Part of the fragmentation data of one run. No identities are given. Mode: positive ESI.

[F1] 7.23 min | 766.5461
133.086,0.03
146.088,0.02
199.124,0.02
221.136,0.03
269.928,0.03
279.819,0.03
283.165,0.03
287.171,0.02
302.794,0.03
329.228,0.02
347.161,0.02
369.297,0.03
471.820,0.02
493.854,0.02
642.914,0.02
699.462,0.03
745.559,0.02
762.583,0.09
763.585,0.05
764.508,0.02
764.589,0.05
766.536,1.00

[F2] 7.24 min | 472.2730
100.108,0.46
111.113,0.80
124.118,0.42
147.119,0.44
159.114,0.42
165.118,0.42
179.104,0.46
195.120,0.78
199.170,1.00
257.081,0.72
301.102,0.46
303.227,0.44
307.222,0.80
367.195,0.42
385.263,0.46
385.294,0.44
411.332,0.54
426.345,0.44
452.367,0.52
453.339,0.76
455.335,0.88
470.297,0.44

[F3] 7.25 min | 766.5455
124.081,0.10
131.066,0.18
133.088,0.11
185.132,0.12
199.098,0.10
243.157,0.12
252.802,0.11
312.302,0.12
314.855,0.11
336.706,0.11
347.706,0.11
352.213,0.10
367.239,0.10
367.956,0.10
449.257,0.17
452.300,0.11
461.513,0.11
472.222,0.14
508.309,0.10
744.149,0.10
762.575,0.10
766.537,1.00

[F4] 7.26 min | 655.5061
111.115,0.10
133.085,0.58
146.094,0.14
177.111,0.64
205.143,0.14
221.137,0.50
265.164,0.37
283.261,0.27
285.279,0.34
309.188,0.14
311.293,0.20
329.301,0.26
330.310,0.11
353.221,0.11
441.267,0.12
459.280,0.26
567.457,0.13
639.466,0.12
652.917,0.19
653.426,0.17
653.924,0.13
655.497,1.00

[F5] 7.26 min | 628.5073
117.092,0.10
124.078,0.06
133.086,0.14
177.111,0.12
199.126,0.06
241.257,0.07
265.168,0.07
283.261,0.32
284.271,0.06
285.279,0.08
311.295,0.09
329.304,0.06
339.971,0.07
371.231,0.15
389.191,0.05
415.255,0.17
611.471,0.26
612.479,0.09
619.912,0.12
620.411,0.08
622.889,0.06
628.498,1.00

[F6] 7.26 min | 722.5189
131.071,0.15
168.113,0.09
177.114,0.09
199.088,0.10
224.137,0.09
244.165,0.16
263.132,0.09
266.824,0.09
287.173,0.13
309.180,0.09
311.298,0.16
339.189,0.09
355.823,0.09
367.185,0.20
415.216,0.10
443.284,0.12
703.486,0.09
718.560,0.09
719.427,0.18
720.461,0.09
720.781,0.09
722.512,1.00

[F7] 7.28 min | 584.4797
97.064,0.06
133.086,0.08
177.111,0.10
178.110,0.05
179.178,0.05
213.111,0.06
221.138,0.07
222.144,0.05
237.222,0.05
253.147,0.06
265.165,0.10
269.190,0.05
283.260,0.18
285.277,0.06
311.292,0.17
327.199,0.10
371.225,0.08
501.358,0.08
567.445,0.60
568.452,0.29
569.441,0.11
584.472,1.00

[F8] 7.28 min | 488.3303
136.921,0.06
151.090,0.06
153.130,0.06
190.121,0.06
227.129,0.06
228.209,0.07
232.139,0.06
238.231,0.06
257.062,0.12
310.285,0.06
311.256,0.06
329.272,0.06
344.259,0.08
391.341,1.00
392.343,0.40
408.366,0.12
409.366,0.08
410.369,0.06
437.335,0.06
449.804,0.07
454.331,0.07
485.811,0.06

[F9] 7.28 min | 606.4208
133.083,0.21
146.091,0.11
155.071,0.11
155.098,0.11
155.182,0.11
156.072,0.11
177.107,0.16
199.124,0.13
283.261,1.00
284.266,0.33
346.902,0.11
375.230,0.11
411.255,0.11
517.372,0.13
518.739,0.11
592.699,0.11
597.902,0.24
598.403,0.18
600.373,0.24
600.869,0.13
603.442,0.21
604.425,0.11

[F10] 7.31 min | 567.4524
133.086,0.68
134.086,0.15
177.110,0.59
221.139,0.20
241.257,0.20
265.165,0.20
283.171,0.14
283.261,1.00
284.267,0.18
285.279,0.27
286.282,0.25
328.201,0.15
329.302,0.21
371.227,0.38
372.222,0.13
435.365,0.16
523.423,0.14
556.345,0.19
564.855,0.14
565.371,0.14
565.869,0.14
567.444,0.61

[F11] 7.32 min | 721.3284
103.068,0.27
105.033,0.41
133.083,0.81
177.091,1.00
177.112,0.46
178.095,0.26
212.131,0.26
231.134,0.30
232.072,0.95
232.169,0.26
233.078,0.35
250.085,0.99
265.164,0.27
267.845,0.26
300.195,0.28
311.292,0.39
348.210,0.32
365.129,0.72
370.278,0.29
414.248,0.27
427.783,0.33
717.551,0.51

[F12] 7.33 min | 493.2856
133.085,0.08
177.112,0.12
221.137,0.05
283.173,0.29
285.277,0.13
329.303,0.06
413.321,0.52
414.324,0.17
435.368,0.04
479.393,1.00
480.396,0.13

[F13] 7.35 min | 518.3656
105.033,0.08
109.067,0.07
127.115,0.07
134.088,0.07
135.047,0.08
142.938,0.08
155.070,0.08
177.089,0.26
216.134,0.07
247.137,0.09
283.262,1.00
284.264,0.13
286.268,0.07
497.399,0.07
504.282,0.07
509.434,0.09
509.847,0.48
510.352,0.24
512.325,0.34
512.825,0.20
515.262,0.13
516.262,0.10

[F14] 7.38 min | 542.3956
95.086,0.11
111.115,0.06
119.087,0.06
133.081,0.18
211.113,0.07
217.196,0.08
254.864,0.07
272.150,0.06
283.262,1.00
284.261,0.27
287.204,0.06
483.352,0.10
533.875,0.25
534.378,0.26
534.877,0.10
536.360,0.13
536.854,0.16
537.372,0.07
537.858,0.11
539.379,0.09
540.447,0.23
542.389,0.63

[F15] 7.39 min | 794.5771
99.120,0.03
177.112,0.03
245.132,0.03
265.155,0.03
284.814,0.03
295.682,0.03
309.180,0.04
311.292,0.06
312.295,0.03
325.265,0.04
369.773,0.03
389.261,0.03
406.291,0.03
629.370,0.03
709.907,0.04
763.977,0.03
786.484,0.04
790.611,0.05
790.716,0.03
791.615,0.06
792.604,0.05
794.570,1.00

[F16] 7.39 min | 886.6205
99.044,0.05
121.105,0.05
129.057,0.04
139.043,0.04
158.158,0.04
259.042,0.05
283.262,1.00
284.266,0.32
311.293,0.07
313.308,0.05
327.262,0.05
393.907,0.05
527.337,0.05
610.319,0.04
635.335,0.05
683.454,0.04
806.532,0.04
811.027,0.04
869.581,0.12
870.569,0.05
871.588,0.05
886.609,0.92

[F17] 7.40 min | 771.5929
115.111,0.20
117.090,0.28
173.153,1.00
174.156,0.09
175.130,0.11
231.192,0.47
232.196,0.07
233.175,0.13
249.203,0.08
289.237,0.13
290.246,0.06
311.289,0.08
312.291,0.06
347.278,0.09
360.006,0.06
390.455,0.06
405.327,0.10
457.320,0.08
763.972,0.08
768.110,0.06
768.484,0.06
768.732,0.06

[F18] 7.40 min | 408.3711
105.074,0.06
117.095,0.05
120.094,0.05
125.137,0.05
133.085,0.25
166.073,0.05
177.058,0.04
177.110,0.18
195.122,0.54
196.123,0.09
197.225,0.07
205.193,0.06
241.250,0.05
250.150,0.04
251.046,0.10
280.092,0.05
305.294,0.05
336.202,0.05
391.340,1.00
392.346,0.20
393.354,0.06
397.193,0.05

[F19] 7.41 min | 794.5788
95.085,0.23
117.090,0.39
133.084,0.30
177.111,0.36
196.086,0.26
234.922,0.28
283.260,0.51
302.176,0.27
311.297,0.48
331.209,0.39
359.172,0.26
389.248,0.34
505.334,0.28
522.218,0.24
621.413,0.33
680.464,0.37
773.591,0.33
790.073,0.26
790.615,0.96
791.501,0.26
791.616,1.00
792.518,0.31

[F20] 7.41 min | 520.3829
120.914,0.05
133.086,0.05
134.091,0.05
155.097,0.05
169.123,0.05
177.085,0.05
177.108,0.05
233.222,0.05
273.701,0.06
283.262,1.00
284.266,0.24
298.166,0.05
320.314,0.05
351.240,0.05
455.328,0.07
492.336,0.05
499.339,0.05
511.862,0.18
512.373,0.13
512.866,0.09
514.342,0.14
514.843,0.07

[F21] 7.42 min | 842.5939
113.062,0.04
173.083,0.05
261.133,0.04
283.263,1.00
284.266,0.22
311.297,0.06
312.298,0.05
559.281,0.04
711.157,0.04
825.556,0.16
826.553,0.08
842.582,0.83

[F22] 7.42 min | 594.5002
102.069,0.21
145.121,1.00
146.128,0.18
175.135,0.09
177.114,0.11
201.109,0.11
217.179,0.28
221.150,0.09
243.147,0.11
245.229,0.10
253.121,0.09
266.162,0.09
289.232,0.25
290.246,0.10
297.192,0.11
312.298,0.13
361.288,0.19
433.754,0.09
457.355,0.19
563.384,0.10
583.402,0.09
592.460,0.09

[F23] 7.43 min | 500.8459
155.096,0.09
167.145,0.07
177.092,0.08
222.137,0.07
223.155,0.08
245.135,0.07
261.110,0.07
283.262,1.00
284.266,0.39
285.268,0.12
296.192,0.08
481.347,0.08
489.846,0.60
490.351,0.21
492.329,0.29
492.828,0.28
493.333,0.07
498.367,0.42
498.424,0.18
498.867,0.32
498.939,0.08
500.844,0.59

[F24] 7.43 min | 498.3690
133.083,0.10
177.112,0.06
191.008,0.07
283.263,1.00
284.265,0.41
351.246,0.06
371.233,0.06
395.226,0.05
454.200,0.06
457.329,0.10
481.347,0.09
481.837,0.10
489.845,0.20
490.348,0.18
491.357,0.08
492.009,0.05
492.333,0.15
492.829,0.13
495.321,0.05
496.344,0.08
496.405,0.11
498.363,0.36

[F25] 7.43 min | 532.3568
119.083,0.20
133.063,0.13
133.086,0.07
140.154,0.05
149.094,0.06
211.095,0.06
240.163,0.11
285.269,0.08
311.293,0.05
323.110,0.05
359.221,0.05
367.197,0.05
403.247,0.06
435.367,1.00
436.370,0.33
437.380,0.07
452.393,0.32
453.400,0.12
454.400,0.08
457.352,0.07
513.336,0.05
529.355,0.06

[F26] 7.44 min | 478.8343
112.083,0.09
183.077,0.08
196.088,0.08
199.027,0.08
239.231,0.13
254.139,0.10
259.167,0.08
283.262,1.00
284.266,0.44
285.199,0.09
295.693,0.10
298.159,0.15
329.160,0.15
348.725,0.10
368.234,0.09
431.346,0.09
467.834,0.11
470.313,0.29
470.810,0.19
471.818,0.10
475.849,0.12
476.351,0.14

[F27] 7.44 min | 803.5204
172.046,0.05
173.078,0.07
283.170,0.05
283.262,0.10
284.269,0.07
311.295,0.16
312.291,0.05
339.282,0.05
352.124,0.05
371.220,0.05
548.271,0.05
560.278,0.09
722.445,0.05
755.696,0.05
783.545,0.08
794.965,0.05
797.033,0.14
797.521,0.06
799.559,0.14
800.029,0.05
800.557,0.14
803.512,1.00

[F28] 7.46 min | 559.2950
109.112,0.03
142.936,0.04
144.072,0.06
155.102,0.03
192.114,0.03
199.124,0.03
221.134,0.03
226.126,0.03
307.159,0.03
312.204,0.03
313.317,0.03
343.300,0.03
435.306,0.03
439.341,0.05
441.210,0.03
455.330,0.03
479.325,0.03
480.420,0.13
481.421,0.04
556.387,0.04
557.381,0.03
559.287,1.00

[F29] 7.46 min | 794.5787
117.071,0.03
135.109,0.03
175.158,0.04
189.108,0.04
252.157,0.04
277.172,0.04
310.250,0.04
311.291,0.06
317.233,0.04
327.251,0.03
333.855,0.04
337.103,0.03
386.270,0.04
447.294,0.05
457.315,0.04
462.979,0.03
481.288,0.04
545.338,0.04
743.075,0.04
746.607,0.04
790.612,0.07
794.571,1.00

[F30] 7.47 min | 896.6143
129.068,0.32
133.086,0.36
147.080,0.29
155.087,0.39
189.160,0.32
205.079,0.39
283.258,0.71
317.152,0.30
336.913,0.36
400.417,0.33
429.289,0.30
455.319,0.33
496.279,0.33
517.336,0.39
559.285,1.00
560.289,0.42
639.357,0.43
796.850,0.32
827.536,0.45
892.652,0.75
893.640,0.71
894.091,0.30

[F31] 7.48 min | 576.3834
117.086,0.09
124.078,0.08
134.085,0.08
155.097,0.08
159.079,0.08
165.126,0.08
177.107,0.12
230.201,0.08
241.816,0.08
265.164,0.08
309.277,0.36
310.281,0.11
313.278,0.13
346.239,0.09
348.184,0.10
360.877,0.08
479.395,0.57
480.397,0.32
496.417,1.00
497.417,0.16
501.377,0.09
540.391,0.08

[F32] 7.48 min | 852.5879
97.104,0.52
121.102,0.39
283.266,0.64
308.858,0.39
311.293,0.95
356.307,0.39
417.008,0.59
421.290,0.63
595.159,0.43
595.334,0.75
596.382,0.46
649.419,0.39
661.436,0.41
669.714,0.39
678.422,0.41
777.317,0.39
837.523,0.41
848.618,0.64
849.573,0.43
849.618,1.00
850.041,0.82
850.612,0.79

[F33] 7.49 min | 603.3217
111.079,0.02
142.936,0.03
151.031,0.03
179.112,0.02
183.101,0.02
195.055,0.03
239.086,0.06
244.128,0.02
307.270,0.02
311.298,0.03
397.213,0.02
438.937,0.02
483.366,0.07
484.372,0.02
499.367,0.03
523.414,0.03
524.453,0.10
525.448,0.05
592.862,0.02
601.411,0.02
601.573,0.02
603.314,1.00

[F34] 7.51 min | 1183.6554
107.087,0.06
169.136,0.05
246.185,0.06
289.124,0.05
327.082,0.06
457.332,0.05
475.138,0.07
483.361,0.05
501.251,0.06
501.381,0.14
502.370,0.10
524.414,0.06
524.637,0.06
597.289,0.05
602.832,0.05
603.315,1.00
604.315,0.35
605.315,0.29
619.222,0.05
647.339,0.10
669.261,0.05
1183.642,0.27

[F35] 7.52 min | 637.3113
102.063,0.08
141.092,0.09
141.114,0.09
147.116,0.13
151.012,0.11
175.132,0.11
195.149,0.09
201.036,0.08
239.040,0.08
257.059,0.08
295.136,0.12
298.151,0.08
337.023,0.28
338.029,0.15
366.141,0.09
393.086,0.26
501.366,0.19
561.366,0.08
581.243,0.58
582.252,0.17
583.263,0.09
637.303,1.00

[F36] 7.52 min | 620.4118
166.091,0.07
177.109,0.20
207.108,0.07
213.113,0.07
227.078,0.07
229.077,0.07
244.824,0.07
268.144,0.08
283.263,0.08
285.270,0.07
313.304,0.07
327.196,0.10
365.272,0.09
445.291,0.07
478.072,0.07
523.420,0.40
524.427,0.16
540.447,1.00
541.451,0.38
542.458,0.08
545.401,0.42
617.271,0.10

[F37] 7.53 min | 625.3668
501.380,0.06
540.441,0.06
545.401,1.00
546.406,0.24
547.412,0.12

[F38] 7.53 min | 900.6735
97.066,0.52
109.100,0.46
131.109,0.38
133.086,0.76
147.116,0.38
218.161,0.50
241.068,0.38
254.109,0.38
276.150,0.44
307.249,0.46
349.197,0.44
353.076,0.38
366.131,0.42
426.358,0.38
439.287,0.52
471.337,0.38
545.414,0.48
575.410,0.40
602.383,0.56
707.451,0.42
800.530,0.40
883.624,1.00

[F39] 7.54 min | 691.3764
115.079,0.03
239.089,0.04
243.117,0.04
257.917,0.03
265.099,0.03
287.144,0.03
391.279,0.05
393.927,0.03
483.011,0.03
521.346,0.03
527.402,0.03
547.361,0.03
571.421,0.25
572.422,0.09
572.652,0.03
573.423,0.03
587.405,0.05
589.432,0.03
591.436,0.03
678.440,0.04
689.435,0.04
691.367,1.00

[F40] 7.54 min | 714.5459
124.125,0.04
177.091,0.06
177.113,0.06
221.137,0.05
243.152,0.04
273.244,0.04
283.263,0.96
284.267,0.23
285.265,0.04
327.282,0.05
377.190,0.05
407.815,0.04
437.759,0.04
545.386,0.05
589.426,0.13
590.427,0.05
633.447,0.06
697.506,0.18
698.508,0.10
711.503,0.11
712.013,0.05
714.536,1.00

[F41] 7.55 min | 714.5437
177.090,0.04
177.114,0.07
283.262,1.00
284.262,0.21
371.224,0.04
589.427,0.15
590.435,0.08
633.455,0.14
697.510,0.18
698.517,0.06
702.994,0.06
705.478,0.05
711.510,0.09
712.004,0.12
712.528,0.06
714.535,0.93

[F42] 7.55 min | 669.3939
283.262,0.25
284.271,0.04
337.107,0.04
545.406,0.14
584.473,0.05
589.429,1.00
590.433,0.28
591.433,0.12
653.477,0.08

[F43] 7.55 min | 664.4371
95.050,0.04
97.100,0.07
107.084,0.05
112.090,0.05
133.086,0.07
197.135,0.05
271.836,0.04
298.149,0.04
303.117,0.05
336.250,0.04
337.104,0.04
464.246,0.04
567.444,0.08
568.463,0.07
584.475,1.00
585.474,0.31
586.479,0.13
587.463,0.06
589.427,0.23
662.309,0.04

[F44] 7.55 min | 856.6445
144.942,0.06
175.082,0.06
177.111,0.05
205.119,0.05
251.041,0.05
265.159,0.08
271.096,0.05
293.274,0.05
297.885,0.07
365.132,0.06
422.373,0.05
441.098,0.06
514.379,0.05
519.321,0.05
546.287,0.05
691.390,0.05
761.575,0.07
765.528,0.05
839.604,0.09
840.615,0.14
852.596,0.05
856.637,1.00

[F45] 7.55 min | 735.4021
117.089,0.04
142.935,0.04
233.172,0.05
239.083,0.04
265.098,0.04
265.155,0.04
287.146,0.04
331.174,0.04
571.434,0.05
615.446,0.34
616.449,0.19
617.450,0.04
632.442,0.05
633.453,0.03
634.459,0.05
635.465,0.06
647.343,0.03
725.498,0.04
725.557,0.03
731.577,0.06
733.514,0.07
735.394,1.00

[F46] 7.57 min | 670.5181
133.086,0.07
283.262,0.80
284.265,0.23
545.405,0.05
589.428,1.00
590.433,0.28
591.436,0.12
653.482,0.21
654.482,0.10
667.974,0.07

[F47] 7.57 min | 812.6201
95.087,0.09
121.102,0.05
133.109,0.05
137.137,0.06
138.095,0.05
173.111,0.07
191.181,0.05
195.007,0.06
245.173,0.08
265.154,0.06
283.172,0.06
309.192,0.07
337.306,0.07
418.968,0.05
526.808,0.06
589.434,0.07
716.552,0.28
717.563,0.15
721.509,0.12
795.580,0.16
796.598,0.07
812.609,1.00

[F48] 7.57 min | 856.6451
102.069,0.08
109.102,0.08
111.119,0.07
117.093,0.08
133.083,0.10
143.105,0.07
173.162,0.09
199.166,0.07
205.130,0.07
283.262,0.08
386.227,0.07
532.376,0.10
536.333,0.07
545.339,0.08
760.577,0.32
761.582,0.11
762.575,0.09
765.531,0.09
839.605,0.17
852.577,0.07
852.741,0.09
856.634,1.00

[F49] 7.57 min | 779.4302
142.937,0.03
177.109,0.03
233.176,0.02
265.154,0.02
326.716,0.02
422.516,0.02
449.391,0.02
615.438,0.04
615.491,0.02
646.473,0.02
659.471,0.18
660.476,0.11
661.478,0.02
678.488,0.04
679.485,0.05
690.442,0.02
691.365,0.03
699.517,0.03
775.587,0.03
777.475,0.02
777.539,0.02
779.420,1.00

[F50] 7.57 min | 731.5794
615.443,0.27
616.441,0.06
633.455,1.00
634.459,0.34
635.459,0.08
649.429,0.05
713.540,0.08
731.580,0.07

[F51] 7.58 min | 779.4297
171.106,0.02
221.132,0.02
227.174,0.02
239.084,0.02
283.109,0.02
309.279,0.03
318.953,0.02
337.097,0.02
413.281,0.02
436.306,0.02
659.471,0.16
660.473,0.09
661.480,0.04
677.479,0.04
678.479,0.09
679.485,0.03
680.484,0.04
681.486,0.03
699.536,0.04
700.528,0.03
749.936,0.02
779.419,1.00

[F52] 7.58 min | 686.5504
121.065,0.08
133.086,0.08
177.112,0.11
243.152,0.08
270.176,0.08
299.293,0.12
311.296,0.15
409.286,0.08
415.248,0.09
485.311,0.08
571.417,0.15
589.362,0.09
589.426,1.00
590.429,0.35
605.401,0.09
607.387,0.12
669.514,0.44
670.524,0.13
679.479,0.08
680.980,0.15
681.476,0.10
681.986,0.23

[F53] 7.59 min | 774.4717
659.470,0.09
677.480,1.00
678.481,0.37
679.483,0.06
770.587,0.05

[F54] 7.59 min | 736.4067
133.089,0.07
142.936,0.13
195.058,0.09
235.196,0.09
239.087,0.13
298.740,0.07
309.126,0.17
328.702,0.07
329.305,0.07
391.278,0.11
439.341,0.12
543.384,0.07
572.425,0.07
615.443,1.00
616.446,0.32
617.444,0.10
635.459,0.08
636.458,0.07
647.332,0.08
655.501,0.14
656.493,0.09
733.949,0.07

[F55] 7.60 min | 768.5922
95.083,0.05
115.111,0.03
124.083,0.04
124.994,0.04
133.085,0.06
136.089,0.03
142.941,0.04
222.138,0.06
316.717,0.04
378.309,0.04
383.734,0.03
441.283,0.04
672.523,0.65
673.527,0.23
674.531,0.04
677.485,0.12
751.548,0.15
752.548,0.05
753.554,0.04
754.069,0.04
765.517,0.05
768.582,1.00

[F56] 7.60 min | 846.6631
133.083,0.28
173.153,1.00
174.156,0.65
178.102,0.29
199.166,0.27
231.197,0.33
235.147,0.31
283.259,0.42
289.237,0.42
291.214,0.44
347.270,0.35
411.372,0.28
481.347,0.37
508.331,0.29
721.506,0.71
722.506,0.28
765.536,0.87
766.532,0.45
779.407,0.32
829.622,0.52
830.625,0.31
844.611,0.31

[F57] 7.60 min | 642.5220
103.042,0.05
133.084,0.15
146.091,0.06
177.111,0.11
178.113,0.08
222.117,0.05
249.174,0.05
265.165,0.07
295.682,0.07
299.292,0.09
338.726,0.05
342.276,0.09
343.315,0.07
415.257,0.09
475.390,0.06
625.485,0.38
626.486,0.17
627.483,0.17
636.955,0.24
637.454,0.06
637.951,0.09
642.514,1.00

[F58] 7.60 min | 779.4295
133.085,0.08
199.969,0.05
212.134,0.04
235.202,0.04
263.206,0.05
365.130,0.08
373.330,0.05
385.751,0.05
484.370,0.04
533.362,0.04
615.438,0.05
629.470,0.04
659.471,0.30
660.479,0.14
676.476,0.05
677.479,0.11
678.482,0.31
679.487,0.16
680.490,0.16
699.520,0.06
700.520,0.05
779.420,1.00

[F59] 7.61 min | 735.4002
115.109,0.07
117.091,0.07
133.081,0.04
165.118,0.05
168.124,0.05
174.136,0.04
176.136,0.05
459.793,0.05
527.380,0.06
587.323,0.04
612.522,0.05
615.359,0.04
615.441,0.23
616.450,0.14
617.450,0.05
633.447,0.05
634.453,0.09
635.464,0.08
656.505,0.08
731.512,0.08
733.384,0.05
735.394,1.00

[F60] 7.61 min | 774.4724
419.243,0.05
673.522,0.06
674.530,0.04
677.480,1.00
678.485,0.29
679.487,0.16
771.589,0.04
772.490,0.04

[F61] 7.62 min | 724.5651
134.090,0.05
203.003,0.04
293.285,0.05
337.169,0.04
357.321,0.05
441.227,0.07
481.298,0.05
513.406,0.05
536.258,0.04
555.303,0.08
556.312,0.10
628.498,0.06
629.506,0.04
707.527,0.15
708.526,0.17
709.539,0.07
721.313,0.06
721.440,0.04
721.486,0.08
722.317,0.05
722.453,0.04
724.556,1.00

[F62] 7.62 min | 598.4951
133.084,0.18
143.088,0.05
177.112,0.10
195.129,0.07
221.138,0.11
255.264,0.06
265.164,0.06
277.179,0.06
294.228,0.05
299.292,0.10
342.277,0.05
343.318,0.07
371.226,0.06
372.229,0.06
471.375,0.07
493.414,0.05
537.436,0.05
581.461,0.50
582.465,0.08
583.466,0.06
592.927,0.10
598.487,1.00

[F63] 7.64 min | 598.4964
127.144,0.06
133.085,0.22
166.091,0.06
177.112,0.15
221.138,0.06
265.163,0.08
283.173,0.06
287.171,0.06
291.720,0.05
327.201,0.06
343.311,0.10
353.209,0.05
363.793,0.07
371.226,0.12
472.359,0.05
581.458,0.50
582.464,0.16
584.424,0.08
592.925,0.18
593.431,0.13
593.932,0.06
598.488,1.00

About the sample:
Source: Homo sapiens
Acquired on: maXis
Material: skin swab
Dataset: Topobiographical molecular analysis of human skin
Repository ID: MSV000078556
